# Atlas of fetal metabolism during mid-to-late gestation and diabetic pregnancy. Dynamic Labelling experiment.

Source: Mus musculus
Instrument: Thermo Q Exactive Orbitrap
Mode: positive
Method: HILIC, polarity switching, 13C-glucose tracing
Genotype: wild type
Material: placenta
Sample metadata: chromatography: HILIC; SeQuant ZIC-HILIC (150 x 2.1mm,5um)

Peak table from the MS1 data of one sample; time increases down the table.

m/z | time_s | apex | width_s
431.889 | 1069 | 2.4e3 | 26
102.013 | 1072 | 6.0e4 | 167
432.886 | 1072 | 3.0e3 | 26
338.340 | 1072 | 2.4e3 | 26
191.053 | 1075 | 4.4e3 | 483
234.088 | 1075 | 4.0e3 | 93
332.184 | 1075 | 3.0e3 | 149
115.087 | 1075 | 2.8e3 | 26
197.117 | 1075 | 2.7e3 | 53
120.055 | 1075 | 2.5e3 | 49
288.143 | 1075 | 2.5e3 | 40
255.231 | 1075 | 2.4e3 | 47
213.110 | 1075 | 2.4e3 | 106
410.016 | 1078 | 2.9e3 | 50
119.039 | 1082 | 7.0e4 | 90
375.902 | 1082 | 9.7e3 | 485
238.179 | 1082 | 4.0e3 | 387
206.066 | 1082 | 3.3e3 | 122
140.107 | 1082 | 2.9e3 | 95
121.966 | 1082 | 2.6e3 | 125
212.080 | 1085 | 1.5e4 | 53
556.851 | 1085 | 4.8e3 | 452
314.178 | 1085 | 3.9e3 | 413
113.115 | 1088 | 5.0e4 | 26
98.097 | 1088 | 4.0e3 | 82
145.097 | 1088 | 2.7e3 | 43
218.936 | 1088 | 2.6e3 | 30
224.127 | 1088 | 2.6e3 | 46
476.850 | 1088 | 2.5e3 | 23
440.836 | 1088 | 2.4e3 | 17
119.039 | 1092 | 7.4e4 | 13
496.868 | 1092 | 4.0e3 | 279
368.894 | 1092 | 3.6e3 | 66
188.091 | 1092 | 2.7e3 | 56
322.920 | 1092 | 2.2e3 | 20
234.088 | 1095 | 4.3e3 | 26
439.839 | 1095 | 4.0e3 | 406
215.015 | 1095 | 3.7e3 | 269
199.096 | 1095 | 3.1e3 | 39
200.128 | 1095 | 2.9e3 | 243
113.096 | 1098 | 3.0e3 | 49
212.084 | 1102 | 3.6e4 | 259
322.878 | 1102 | 3.2e3 | 85
354.917 | 1102 | 3.1e3 | 102
161.136 | 1102 | 3.0e3 | 23
97.076 | 1102 | 3.0e3 | 23
394.875 | 1102 | 2.9e3 | 119
199.143 | 1102 | 2.9e3 | 92
316.911 | 1102 | 2.7e3 | 33
151.075 | 1102 | 2.4e3 | 20
202.068 | 1105 | 6.4e3 | 352
126.055 | 1105 | 4.5e3 | 86
137.065 | 1105 | 4.4e3 | 53
354.209 | 1105 | 3.7e3 | 49
259.964 | 1105 | 2.4e3 | 33
452.879 | 1108 | 1.6e4 | 472
376.899 | 1108 | 6.5e3 | 313
234.064 | 1108 | 3.5e3 | 23
213.110 | 1108 | 2.8e3 | 36
452.320 | 1108 | 2.5e3 | 43
102.013 | 1111 | 6.5e4 | 33
177.127 | 1111 | 3.6e3 | 282
139.086 | 1111 | 3.2e3 | 43
191.164 | 1111 | 3.0e3 | 36
85.065 | 1111 | 2.7e3 | 30
88.022 | 1111 | 2.6e3 | 40
188.128 | 1115 | 3.3e3 | 122
171.120 | 1115 | 2.6e3 | 39
73.065 | 1118 | 3.4e3 | 305
198.123 | 1118 | 3.3e3 | 152
264.158 | 1118 | 3.1e3 | 69
119.039 | 1121 | 7.7e4 | 33
690.793 | 1121 | 6.9e3 | 378
171.101 | 1121 | 3.7e3 | 158
379.898 | 1121 | 2.9e3 | 63
138.091 | 1121 | 2.9e3 | 36
280.095 | 1121 | 2.6e3 | 23
186.112 | 1121 | 2.4e3 | 33
151.086 | 1124 | 3.2e3 | 69
594.805 | 1124 | 2.9e3 | 23
130.122 | 1124 | 2.8e3 | 43
105.070 | 1124 | 2.7e3 | 92
173.016 | 1124 | 2.6e3 | 79
193.158 | 1124 | 2.5e3 | 33
388.252 | 1128 | 2.9e3 | 76
102.013 | 1131 | 6.7e4 | 30
374.902 | 1131 | 6.6e4 | 498
187.096 | 1131 | 2.9e3 | 20
252.143 | 1131 | 2.6e3 | 29
242.906 | 1134 | 2.4e3 | 26
299.257 | 1138 | 3.4e3 | 78
186.185 | 1138 | 2.6e3 | 26
278.914 | 1141 | 5.0e3 | 435
332.184 | 1141 | 3.7e3 | 36
356.890 | 1141 | 3.4e3 | 155
534.839 | 1141 | 3.2e3 | 16
410.016 | 1141 | 2.7e3 | 23
774.774 | 1141 | 2.7e3 | 30
227.200 | 1144 | 3.0e3 | 43
194.136 | 1144 | 2.9e3 | 65
218.936 | 1144 | 2.5e3 | 23
379.872 | 1144 | 2.2e3 | 26
90.092 | 1147 | 3.3e4 | 322
204.122 | 1151 | 3.7e3 | 72
340.914 | 1151 | 3.1e3 | 72
232.117 | 1151 | 2.4e3 | 43
206.066 | 1154 | 3.1e3 | 26
255.231 | 1154 | 3.0e3 | 39
554.813 | 1157 | 8.5e3 | 325
120.055 | 1157 | 2.7e3 | 30
145.097 | 1157 | 2.6e3 | 26
379.899 | 1161 | 3.9e3 | 128
187.096 | 1161 | 2.8e3 | 20
347.965 | 1161 | 2.7e3 | 26
99.081 | 1164 | 3.2e3 | 43
199.096 | 1164 | 2.6e3 | 43
158.096 | 1167 | 2.9e3 | 75
213.111 | 1167 | 2.9e3 | 33
166.086 | 1167 | 2.9e3 | 75
115.087 | 1167 | 2.5e3 | 30
130.122 | 1170 | 3.7e3 | 43
193.094 | 1174 | 6.6e4 | 492
147.080 | 1174 | 6.5e3 | 342
100.979 | 1174 | 3.6e3 | 23
354.209 | 1174 | 3.4e3 | 49
137.065 | 1174 | 3.3e3 | 56
112.115 | 1174 | 3.0e3 | 36
212.071 | 1177 | 4.6e3 | 82
138.066 | 1177 | 4.4e3 | 254
140.081 | 1177 | 3.2e3 | 98
472.865 | 1177 | 2.9e3 | 33
179.106 | 1177 | 2.3e3 | 30
101.079 | 1180 | 3.2e3 | 66
252.143 | 1180 | 2.9e3 | 17
477.871 | 1180 | 2.7e3 | 26
108.044 | 1184 | 3.2e3 | 20
203.052 | 1184 | 3.0e3 | 46
280.982 | 1187 | 7.7e3 | 406
450.009 | 1187 | 6.0e3 | 272
312.899 | 1187 | 5.9e3 | 402
111.092 | 1187 | 3.1e3 | 224
206.066 | 1187 | 2.7e3 | 23
352.936 | 1190 | 3.9e3 | 105
354.917 | 1190 | 3.3e3 | 29
177.127 | 1190 | 3.2e3 | 36
352.920 | 1193 | 3.9e4 | 415
112.076 | 1193 | 8.5e3 | 69
278.940 | 1193 | 4.9e3 | 318
223.979 | 1193 | 4.6e3 | 328
98.071 | 1193 | 3.8e3 | 193
198.996 | 1193 | 3.0e3 | 33
574.814 | 1193 | 2.9e3 | 23
85.076 | 1193 | 2.5e3 | 23
240.122 | 1193 | 2.2e3 | 26
102.013 | 1197 | 7.2e4 | 49
338.906 | 1197 | 1.0e4 | 328
569.954 | 1197 | 5.0e3 | 279
199.000 | 1197 | 4.6e3 | 395
471.881 | 1197 | 3.4e3 | 114
255.231 | 1197 | 2.9e3 | 23
188.091 | 1197 | 2.7e3 | 29
293.933 | 1200 | 1.4e4 | 329
212.062 | 1200 | 5.0e3 | 39
197.117 | 1200 | 4.0e3 | 92
317.933 | 1200 | 3.1e3 | 134
198.000 | 1203 | 7.1e4 | 432
351.936 | 1203 | 3.1e4 | 385
257.967 | 1203 | 2.6e4 | 382
121.019 | 1203 | 2.5e4 | 141
274.993 | 1203 | 1.9e4 | 362
277.094 | 1203 | 5.5e3 | 154
215.016 | 1203 | 5.0e3 | 88
144.138 | 1203 | 3.6e3 | 443
259.964 | 1203 | 3.3e3 | 69
274.958 | 1203 | 3.1e3 | 49
300.909 | 1203 | 2.5e3 | 23
297.959 | 1206 | 2.0e4 | 465
221.016 | 1206 | 1.0e4 | 412
572.824 | 1206 | 5.9e3 | 329
334.959 | 1206 | 4.5e3 | 280
438.882 | 1206 | 4.3e3 | 339
290.917 | 1206 | 3.9e3 | 349
198.016 | 1206 | 3.3e3 | 59
452.319 | 1206 | 2.8e3 | 39
378.899 | 1210 | 1.8e4 | 399
453.870 | 1210 | 9.8e3 | 209
462.144 | 1210 | 6.7e3 | 747
137.025 | 1210 | 4.6e3 | 632
124.097 | 1210 | 4.5e3 | 367
329.954 | 1210 | 4.2e3 | 289
209.059 | 1210 | 3.8e3 | 147
113.096 | 1210 | 2.7e3 | 46
200.184 | 1210 | 2.3e3 | 23
233.967 | 1213 | 6.8e4 | 342
311.944 | 1213 | 3.5e4 | 345
375.936 | 1213 | 1.6e4 | 455
234.967 | 1213 | 6.9e3 | 272
346.980 | 1213 | 6.3e3 | 154
394.889 | 1213 | 5.1e3 | 295
431.889 | 1213 | 5.0e3 | 256
